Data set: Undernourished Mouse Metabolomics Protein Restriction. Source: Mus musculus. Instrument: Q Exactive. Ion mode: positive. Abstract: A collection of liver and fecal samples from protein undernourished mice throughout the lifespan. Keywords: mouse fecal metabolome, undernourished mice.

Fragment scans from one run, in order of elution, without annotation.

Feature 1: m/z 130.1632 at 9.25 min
≤ 15 %: 74.0987 57.0719 87.0069 72.0831. 15–50 %: 88.1148. > 50 %: 130.1631.

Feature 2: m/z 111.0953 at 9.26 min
≤ 15 %: 93.0476 88.0069 83.0630 69.0471 94.0682. 15–50 %: 70.0674. > 50 %: 111.0952.

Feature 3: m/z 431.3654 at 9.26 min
≤ 15 %: 69.0721 205.1284 83.0880 105.0734 167.0758 95.0882 123.0843 121.0684 81.0724 165.0961 243.7518 222.0622 55.0560. 15–50 %: 177.0970 191.1127. > 50 %: 151.0801.

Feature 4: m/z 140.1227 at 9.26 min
≤ 15 %: 55.0310 69.0720 72.0829 123.0956 57.9369 97.0786 98.0874. 15–50 %: 83.0630 116.9760 70.0672. > 50 %: 58.0672.

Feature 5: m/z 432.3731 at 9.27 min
≤ 15 %: 123.0843 152.0880 95.0884 105.0734 122.0763 107.0525. 15–50 %: 150.0723 191.1125 414.3624. > 50 %: 151.0800 432.3727.

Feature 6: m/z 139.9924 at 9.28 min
≤ 15 %: 83.0629 97.0792 70.0674 81.0472 71.0627 56.0515 96.0838 123.0954 99.0945. 15–50 %: 122.0752 58.0672 58.0308 99.0584. > 50 %: 98.0744.

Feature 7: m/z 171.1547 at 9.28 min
≤ 15 %: 72.0832 128.1473. 15–50 %: 83.0882 55.0562. > 50 %: 171.1546 72.0467 89.0737 100.1152.

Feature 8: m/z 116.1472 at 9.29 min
≤ 15 %: 70.0674 81.0725 71.0878 72.0830 55.0563. 15–50 %: 74.0987. > 50 %: 116.1471 98.0995.

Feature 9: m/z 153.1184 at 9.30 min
≤ 15 %: 71.0626 68.0517 89.0047 126.1065. 15–50 %: 153.1178 110.0749 111.0949 70.0673 136.0911 95.0635 111.0827 85.0787. > 50 %: 112.0906.

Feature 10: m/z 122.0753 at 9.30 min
≤ 15 %: 54.0358 82.0551 95.0636 104.0741 105.0731 68.0518 105.0482 56.0515. 15–50 %: 81.0472. > 50 %: 122.0752.

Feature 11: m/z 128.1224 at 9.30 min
≤ 15 %: 128.1222 59.0625. 15–50 %: 85.0787. > 50 %: 111.0952 70.0674.

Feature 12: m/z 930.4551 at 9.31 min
≤ 15 %: 83.0517 689.2589 856.7792 91.9182 142.1634 124.8992. 15–50 %: 885.3907. > 50 %: 119.0893 91.0571.

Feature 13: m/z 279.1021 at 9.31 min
≤ 15 %: 173.0568 171.0415 123.8454 123.9338 96.0758 140.9507. 15–50 %: 219.0641 201.0524 149.0281. > 50 %: 279.1020.

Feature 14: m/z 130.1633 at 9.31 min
≤ 15 %: 74.0987 57.0719 72.0830 87.0068 59.0625 85.0787 70.0674 55.0560 113.0741. 15–50 %: 88.1148. > 50 %: 130.1632.

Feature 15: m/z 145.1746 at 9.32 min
≤ 15 %: 103.9587. 15–50 %: 100.1152 62.9312. > 50 %: 121.9700.

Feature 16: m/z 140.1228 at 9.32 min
≤ 15 %: 71.0627 140.1226 99.0587 70.0674 57.0468 95.0634 81.0472 69.0720 123.0954 97.0791 116.9753 56.0514 72.0830. 15–50 %: 58.0672 122.0751 58.0308 83.0629. > 50 %: 98.0744.

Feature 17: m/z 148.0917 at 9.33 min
≤ 15 %: 67.0313 108.0715 125.0749 105.0733 80.0519 121.0798 124.9719. 15–50 %: 66.0360. > 50 %: 148.0916 107.0638.

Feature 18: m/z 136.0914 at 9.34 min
≤ 15 %: 96.0587 54.0357 76.0199. 15–50 %: 109.0796 91.0572 96.0713 68.0517. > 50 %: 136.0912 95.0634.

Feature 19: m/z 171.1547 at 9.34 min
≤ 15 %: 72.0832 119.8565 113.1111. 15–50 %: 83.0882 55.0562. > 50 %: 171.1546 89.0737 72.0467 100.1152.

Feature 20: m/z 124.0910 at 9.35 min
≤ 15 %: 83.0631 110.0479 51.9142 78.0382. > 50 %: 124.0905.

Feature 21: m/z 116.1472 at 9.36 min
≤ 15 %: 70.0673 81.0724 71.0878 72.0832. 15–50 %: 74.0987. > 50 %: 116.1471 98.0995.

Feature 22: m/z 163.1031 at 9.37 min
≤ 15 %: 140.0864 95.0635 97.0789. 15–50 %: 163.1030 123.0829 136.0912. > 50 %: 122.0752 54.0358 82.0551 81.0473.

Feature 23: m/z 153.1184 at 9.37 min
≤ 15 %: 95.0634 71.0626 98.0103 109.0802 94.0434 68.0511 89.0043. 15–50 %: 110.0749 111.0952 70.0673 136.0914 111.0826 85.0786. > 50 %: 112.0905 153.1181.

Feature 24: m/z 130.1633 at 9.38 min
≤ 15 %: 74.0987 57.0719 72.0830 85.0787 70.0674 59.0624 87.0067 84.0834 113.0747. 15–50 %: 88.1148. > 50 %: 130.1632.

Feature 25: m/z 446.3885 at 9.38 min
≤ 15 %: 136.0926 205.1286 137.1004 121.0687. 15–50 %: 164.0883. > 50 %: 165.0962 428.3777.

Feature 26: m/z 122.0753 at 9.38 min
15–50 %: 100.0960 57.0355. > 50 %: 122.0752 105.0731 104.0738 56.0515.

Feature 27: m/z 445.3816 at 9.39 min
≤ 15 %: 205.1289 55.0563 83.0881 149.1008 81.0725 137.1009 203.1131 177.0968 191.1128 109.1047 57.0718 97.1042 95.0885 163.1168 67.0565. 15–50 %: 69.0722 427.3697. > 50 %: 165.0962.

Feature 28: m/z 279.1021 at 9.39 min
≤ 15 %: 173.0570 125.0237 93.0398. 15–50 %: 219.0640 201.0529 149.0281. > 50 %: 279.1018.

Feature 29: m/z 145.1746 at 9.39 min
≤ 15 %: 103.9588. 15–50 %: 62.9312 100.1152. > 50 %: 121.9701.

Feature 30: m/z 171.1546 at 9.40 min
≤ 15 %: 128.1472 145.0238 167.0490. 15–50 %: 83.0881 55.0561. > 50 %: 171.1545 72.0467 89.0737 100.1152.

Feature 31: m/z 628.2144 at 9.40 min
≤ 15 %: 268.9860 359.0391 429.1022 283.0402 267.0062 167.0608 527.4182 193.9039 248.8648 323.2161. 15–50 %: 299.0717 371.1128 223.0695. > 50 %: 73.0491 91.0602 355.0802 225.0498 285.0186.

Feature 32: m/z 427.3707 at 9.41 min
≤ 15 %: 427.3706 137.1006 55.0562 149.1007 205.1289 203.1133 81.0725 57.0719 83.0881 95.0883 109.1048 177.0961. 15–50 %: 69.0720. > 50 %: 165.0963.

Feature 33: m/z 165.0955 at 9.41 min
≤ 15 %: 109.1048 67.0565 81.0726 122.0766 159.8543 117.0375 51.9140. 15–50 %: 137.1007. > 50 %: 165.0962.

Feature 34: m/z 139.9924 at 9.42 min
≤ 15 %: 69.0721 55.0310 116.9755 72.0830 123.0957 97.0787. 15–50 %: 83.0630 70.0673. > 50 %: 58.0672.

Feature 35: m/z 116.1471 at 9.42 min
≤ 15 %: 81.0725 70.0674 71.0878 72.0831. 15–50 %: 74.0987. > 50 %: 116.1471 98.0995.

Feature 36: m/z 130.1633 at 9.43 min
≤ 15 %: 57.0719 74.0987 87.0067. 15–50 %: 88.1148. > 50 %: 130.1632.

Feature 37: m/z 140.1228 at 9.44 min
≤ 15 %: 116.9752 72.0830 55.0312 123.0957 140.1219. 15–50 %: 83.0629 70.0676 69.0722. > 50 %: 58.0672.

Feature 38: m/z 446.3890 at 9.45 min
≤ 15 %: 136.0929 205.1287 137.1007 121.0686 446.3880 166.0999. 15–50 %: 164.0884. > 50 %: 428.3777 165.0962.

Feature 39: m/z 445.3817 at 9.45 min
≤ 15 %: 205.1286 203.1133 55.0562 81.0724 57.0719 97.1043 163.1168 109.1050 95.0884 137.1008 149.1007 345.2885 191.1122 177.0975. 15–50 %: 427.3694 69.0722 83.0882. > 50 %: 165.0962.

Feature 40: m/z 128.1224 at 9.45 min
≤ 15 %: 59.0624 86.0628 86.0992 58.0671 100.0789 128.1198. 15–50 %: 85.0788. > 50 %: 70.0674 111.0951.

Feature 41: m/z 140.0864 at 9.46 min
≤ 15 %: 55.0311 98.0743 69.0720 123.0955 72.0832 97.0790 81.0470 122.0755 98.0872 96.0837 57.9368. 15–50 %: 83.0628 70.0674 116.9754. > 50 %: 58.0672.

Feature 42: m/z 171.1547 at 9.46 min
≤ 15 %: 128.1470. 15–50 %: 83.0880 55.0563. > 50 %: 171.1545 72.0466 89.0737 100.1152.

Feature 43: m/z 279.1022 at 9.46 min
≤ 15 %: 173.0572 171.0418 251.0870 98.9141 149.0388 105.0963 268.7832 130.8617 95.9820. 15–50 %: 219.0639 201.0532 149.0286. > 50 %: 279.1018.

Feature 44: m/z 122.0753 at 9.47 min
≤ 15 %: 54.0358 82.0551 95.0636 105.0730 56.0514 68.0518 82.0509 105.0480. 15–50 %: 81.0473. > 50 %: 122.0752.

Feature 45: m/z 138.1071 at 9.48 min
≤ 15 %: 95.0635 96.0584 80.0519 83.0627 70.0673 97.0429 70.0308 94.0680 69.0469 123.0100 126.0051. 15–50 %: 138.1068 97.0790 121.0800. > 50 %: 56.0515.

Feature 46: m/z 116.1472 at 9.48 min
≤ 15 %: 81.0724 70.0674 71.0878 72.0830 55.0563 79.0566. 15–50 %: 74.0987. > 50 %: 116.1470 98.0995.

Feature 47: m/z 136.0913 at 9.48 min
≤ 15 %: 68.0517 96.0586 55.0310 54.0358 83.0627 128.8838 51.9185. 15–50 %: 109.0796 95.0633 91.0572 96.0714. > 50 %: 136.0913.

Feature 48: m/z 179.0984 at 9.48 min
≤ 15 %: 56.0150 96.0467 93.0471 138.1070 97.0789 70.0675. 15–50 %: 68.0517 179.0982 120.0593 110.0746 69.0470. > 50 %: 137.0866 95.0634.

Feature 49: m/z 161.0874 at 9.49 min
≤ 15 %: 67.0313 134.0754 138.0711 96.0472 140.0555 79.0576. 15–50 %: 79.0315 93.0476 68.0517. > 50 %: 120.0595 161.0874 121.0673.

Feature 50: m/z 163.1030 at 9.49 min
≤ 15 %: 163.1030 95.0634 123.0831 97.0791. 15–50 %: 122.0752. > 50 %: 54.0358 82.0551 81.0473.

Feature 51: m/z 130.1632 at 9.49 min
≤ 15 %: 74.0987 57.0719 72.0831 85.0787 112.0540 87.0067 59.0625. 15–50 %: 88.1148. > 50 %: 130.1632.

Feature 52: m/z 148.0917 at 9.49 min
≤ 15 %: 105.0731 123.9682 125.0752 108.0717 124.9721 64.9293. 15–50 %: 66.0360 67.0313. > 50 %: 148.0915 107.0638.

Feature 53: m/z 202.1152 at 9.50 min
≤ 15 %: 179.0980 100.1149 101.0435 86.9648 53.9105. 15–50 %: 202.1151 120.0592. > 50 %: 161.0871.

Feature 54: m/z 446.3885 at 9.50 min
≤ 15 %: 137.1004 136.0924 121.0685 109.1048 205.1288 69.0722 438.3006 191.1111 391.3659. 15–50 %: 446.3889 164.0886 428.3776. > 50 %: 165.0962.

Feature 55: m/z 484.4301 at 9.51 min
≤ 15 %: 285.2662 139.1163 421.3603 109.1051 81.0725 111.1204 119.0892 93.0728 303.2752 67.0565 189.1330 69.0721 390.0923. 15–50 %: 217.2013 95.0885 107.0890 121.1051. > 50 %: 149.1008.

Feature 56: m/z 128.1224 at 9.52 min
≤ 15 %: 59.0625. 15–50 %: 70.0674 85.0787 128.1223. > 50 %: 111.0952.

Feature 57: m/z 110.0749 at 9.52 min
15–50 %: 69.0469 87.0067. > 50 %: 110.0748.

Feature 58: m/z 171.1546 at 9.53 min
≤ 15 %: 154.1390 72.0830 128.1483 95.8620 93.1283 60.8965. 15–50 %: 83.0883 55.0562. > 50 %: 171.1544 72.0467 89.0737 100.1152.

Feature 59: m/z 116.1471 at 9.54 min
≤ 15 %: 81.0724 70.0674 71.0877 72.0830. 15–50 %: 74.0987. > 50 %: 116.1470 98.0995.

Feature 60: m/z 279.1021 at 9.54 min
≤ 15 %: 173.0570 104.9388 198.0635 152.9897. 15–50 %: 219.0638 201.0523 149.0284. > 50 %: 279.1020.

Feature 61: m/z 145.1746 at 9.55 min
≤ 15 %: 103.9586. 15–50 %: 62.9312 100.1152. > 50 %: 121.9700.

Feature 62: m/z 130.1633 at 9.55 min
≤ 15 %: 74.0987 57.0719 87.0067 86.0992. 15–50 %: 88.1148. > 50 %: 130.1632.

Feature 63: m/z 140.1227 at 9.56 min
≤ 15 %: 55.0311 72.0831 97.0792 123.0957 57.8952 57.9368. 15–50 %: 83.0629 70.0674 116.9755 69.0721. > 50 %: 58.0672.

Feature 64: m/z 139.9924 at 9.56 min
≤ 15 %: 97.0790 70.0673 123.0958 69.0721 72.0830 55.0310 82.0676 99.0949 96.0838 57.0468 71.0626 85.0781. 15–50 %: 122.0752 83.0630 99.0585 58.0309. > 50 %: 98.0744 58.0672.

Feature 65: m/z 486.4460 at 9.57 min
≤ 15 %: 441.3865 67.0564 105.0731. 15–50 %: 109.1047 81.0724 135.1212 107.0891 95.0886 123.1206 121.1050 133.1053 69.0721 203.1861 93.0728 119.0896 95.0522. > 50 %: 423.3747 233.1974.

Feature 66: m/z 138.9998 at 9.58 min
≤ 15 %: 96.0838 97.0790 122.1001 54.0359 98.0995 95.0631 70.0674 111.0952 79.0568 56.9442 71.0629 113.9673 131.9786. 15–50 %: 122.0751 81.0473 57.0468 56.0515. > 50 %: 98.0744.

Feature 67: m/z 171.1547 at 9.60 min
≤ 15 %: 113.1115 81.0070 89.8660. 15–50 %: 83.0882 55.0563. > 50 %: 72.0467 171.1545 89.0737 100.1153.

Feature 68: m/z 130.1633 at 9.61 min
≤ 15 %: 57.0719 74.0988 87.0067 86.0991. 15–50 %: 88.1149. > 50 %: 130.1632.

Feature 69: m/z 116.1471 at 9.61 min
≤ 15 %: 81.0724 70.0674 71.0878 72.0831. 15–50 %: 74.0988. > 50 %: 116.1471 98.0996.

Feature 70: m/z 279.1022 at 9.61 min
≤ 15 %: 149.0283 173.0571 66.0060. 15–50 %: 219.0633 201.0526. > 50 %: 279.1018.

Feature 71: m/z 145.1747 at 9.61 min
≤ 15 %: 103.9587. 15–50 %: 62.9312 100.1152. > 50 %: 121.9700.

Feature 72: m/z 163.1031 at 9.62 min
≤ 15 %: 95.0633 123.0829 163.1030. 15–50 %: 122.0752. > 50 %: 54.0358 82.0551 81.0473.

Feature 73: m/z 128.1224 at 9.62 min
≤ 15 %: 59.0625. 15–50 %: 85.0788 128.1223. > 50 %: 111.0952 70.0674.

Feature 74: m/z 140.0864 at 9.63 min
≤ 15 %: 69.0721 116.9755 55.0311 123.0953 97.0790 74.0987 72.0830 98.0868. 15–50 %: 83.0630 70.0674. > 50 %: 58.0672.
